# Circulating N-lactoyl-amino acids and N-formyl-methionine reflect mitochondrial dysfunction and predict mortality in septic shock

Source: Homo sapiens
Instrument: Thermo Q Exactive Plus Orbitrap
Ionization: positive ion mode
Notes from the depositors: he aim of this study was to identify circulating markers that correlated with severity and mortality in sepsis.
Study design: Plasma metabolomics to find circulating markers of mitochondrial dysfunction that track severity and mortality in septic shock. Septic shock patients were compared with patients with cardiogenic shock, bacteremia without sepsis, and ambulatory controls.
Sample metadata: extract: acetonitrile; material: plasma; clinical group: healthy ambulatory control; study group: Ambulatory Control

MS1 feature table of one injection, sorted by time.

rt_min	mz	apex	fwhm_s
7.97	186.912	1.4e5	50
7.97	220.925	1.3e5	26
7.97	190.131	1.1e5	9
8.00	158.092	4.0e5	5
8.00	70.065	2.1e5	4
8.00	389.973	1.0e5	74
8.00	141.113	6.0e4	9
8.00	211.117	6.0e4	11
8.00	202.886	4.6e4	55
8.00	318.059	4.1e4	64
8.00	487.950	3.3e4	22
8.02	73.063	4.2e4	6
8.02	132.077	3.7e4	8
8.04	219.083	7.0e5	9
8.04	157.108	1.2e5	6
8.04	173.103	7.4e4	14
8.04	259.075	6.1e4	8
8.04	325.047	5.1e4	5
8.04	217.053	4.8e4	6
8.04	542.102	4.5e4	12
8.04	301.086	4.4e4	6
8.04	520.120	4.4e4	15
8.04	491.167	3.8e4	14
8.06	205.155	8.2e5	15
8.06	112.087	2.7e5	6
8.06	84.081	2.4e5	4
8.06	235.057	1.1e5	11
8.06	179.090	9.7e4	14
8.06	241.064	7.2e4	9
8.06	295.078	6.4e4	12
8.06	175.097	5.1e4	19
8.06	74.023	4.5e4	9
8.06	253.096	4.2e4	15
8.06	393.194	3.6e4	7
8.06	513.149	3.2e4	9
8.08	177.061	1.5e5	28
8.08	129.113	1.1e5	5
8.08	371.212	1.1e5	10
8.08	148.108	8.7e4	9
8.10	158.092	7.4e5	15
8.10	349.230	4.4e5	11
8.10	114.066	2.1e5	5
8.10	114.103	8.5e4	15
8.10	132.076	3.4e4	5
8.10	195.121	3.3e4	13
8.10	125.082	3.2e4	22
8.12	246.181	6.7e5	7
8.12	88.076	6.2e5	86
8.12	70.065	5.4e5	19
8.12	131.090	5.2e5	4
8.12	112.087	4.0e5	6
8.12	145.108	2.7e5	11
8.12	213.075	2.5e5	14
8.12	116.107	2.4e5	5
8.12	157.108	1.4e5	10
8.12	146.092	1.4e5	11
8.12	144.982	1.2e5	301
8.12	174.088	7.1e4	15
8.12	73.063	5.9e4	11
8.12	128.082	5.1e4	25
8.12	116.082	4.2e4	23
8.12	87.079	3.8e4	16
8.14	85.076	1.3e5	25
8.14	252.134	1.1e5	9
8.14	365.188	7.3e4	11
8.14	375.138	6.6e4	14
8.14	161.139	5.5e4	14
8.14	213.121	4.4e4	9
8.16	191.139	6.2e5	12
8.16	114.091	4.8e5	17
8.16	113.107	4.0e5	12
8.16	175.109	3.1e5	15
8.16	162.125	3.1e5	11
8.16	205.092	2.7e5	14
8.16	114.066	2.2e5	5
8.16	142.086	1.8e5	14
8.16	175.042	1.4e5	14
8.16	155.079	1.3e5	30
8.16	117.102	1.1e5	21
8.16	327.008	7.8e4	25
8.16	130.159	6.4e4	282
8.16	276.196	6.2e4	263
8.16	159.095	6.0e4	15
8.16	485.143	5.8e4	20
8.16	154.061	4.9e4	113
8.16	221.066	4.7e4	12
8.16	159.610	4.4e4	9
8.16	387.170	4.0e4	9
8.16	430.994	3.6e4	20
8.18	183.110	6.1e5	11
8.18	99.092	5.7e5	7
8.18	129.102	5.6e5	16
8.18	144.102	3.4e5	16
8.18	100.076	3.2e5	32
8.18	359.164	2.7e5	14
8.18	207.051	2.0e5	17
8.18	185.069	1.9e5	15
8.18	311.035	1.7e5	19
8.18	85.065	1.5e5	17
8.18	175.104	1.3e5	15
8.18	273.080	1.2e5	25
8.18	175.136	1.1e5	10
8.18	303.069	9.5e4	10
8.18	351.197	8.9e4	7
8.18	373.179	8.8e4	9
8.18	527.251	8.7e4	9
8.18	345.148	6.1e4	16
8.18	175.099	5.7e4	12
8.18	550.094	4.3e4	9
8.18	281.087	3.7e4	11
8.18	638.219	3.5e4	14
8.20	118.123	3.8e5	14
8.20	104.071	2.2e5	11
8.20	289.053	1.8e5	20
8.20	143.118	1.2e5	14
8.20	492.114	9.9e4	32
8.20	74.024	9.2e4	14
8.20	199.084	5.9e4	10
8.20	399.156	5.5e4	10
8.20	190.156	4.9e4	9
8.20	439.203	4.5e4	9
8.20	125.107	3.8e4	11
8.20	558.060	3.7e4	24
8.20	142.061	3.6e4	495
8.20	315.200	3.4e4	12
8.22	128.071	6.4e5	20
8.22	161.121	2.7e5	12
8.22	161.134	2.0e5	12
8.22	112.076	1.0e5	19
8.22	101.107	8.4e4	16
8.22	477.150	6.6e4	19
8.22	337.182	6.1e4	11
8.22	536.078	6.0e4	27
8.22	82.065	6.0e4	20
8.22	293.218	5.5e4	15
8.22	161.151	5.1e4	12
8.22	161.196	4.9e4	11
8.22	144.138	4.7e4	14
8.22	499.132	4.6e4	19
8.22	463.161	4.2e4	23
8.22	239.106	4.2e4	23
8.22	111.092	4.2e4	42
8.22	247.043	3.4e4	25
8.24	114.066	2.2e5	5
8.24	357.249	1.8e5	13
8.24	260.197	1.7e5	9
8.24	119.090	8.6e4	459
8.24	479.123	5.7e4	15
8.24	130.093	4.1e4	10
8.24	505.149	3.3e4	16
8.27	128.953	4.2e5	6
8.27	179.128	2.2e5	11
8.27	147.118	1.2e5	20
8.27	130.090	7.5e4	16
8.27	122.096	3.7e4	271
8.27	139.050	3.6e4	158
8.29	231.069	9.6e4	25
8.29	157.108	7.0e4	8
8.29	175.044	6.5e4	8
8.29	367.030	3.6e4	18
8.31	134.094	4.0e4	41
8.33	117.074	3.0e5	45
8.33	114.066	2.2e5	207
8.33	514.096	1.1e5	32
8.33	297.041	5.7e4	19
8.33	116.066	3.7e4	26
8.33	171.053	3.2e4	18
8.35	114.091	4.7e5	117
8.35	126.091	5.4e4	14
8.35	163.108	3.9e4	41
8.37	99.067	7.0e4	363
8.39	185.128	3.7e4	10
8.39	375.008	3.6e4	105
8.39	135.101	3.5e4	38
8.54	234.918	3.5e4	53
8.57	144.927	2.7e5	199
8.57	176.141	8.6e4	10
8.57	197.126	6.7e4	12
8.57	168.946	5.8e4	191
8.59	128.953	8.6e5	21
8.59	130.123	1.0e5	13
8.59	158.118	3.8e4	16
8.59	160.901	3.4e4	197
8.61	186.912	6.7e4	57
8.67	128.953	7.8e5	85
8.70	164.921	3.8e4	193
8.70	309.165	3.6e4	51
8.70	318.059	3.3e4	193
8.80	175.113	5.4e4	14
8.85	298.187	1.9e5	14
8.89	147.076	7.1e5	85
8.89	509.932	4.9e4	86
8.95	131.053	3.5e4	101
9.02	367.991	8.9e5	74
9.02	130.050	5.8e5	118
9.02	389.973	4.1e5	78
9.02	465.968	1.4e5	79
9.02	302.019	1.3e5	66
9.02	383.965	1.2e5	73
9.02	487.950	1.2e5	75
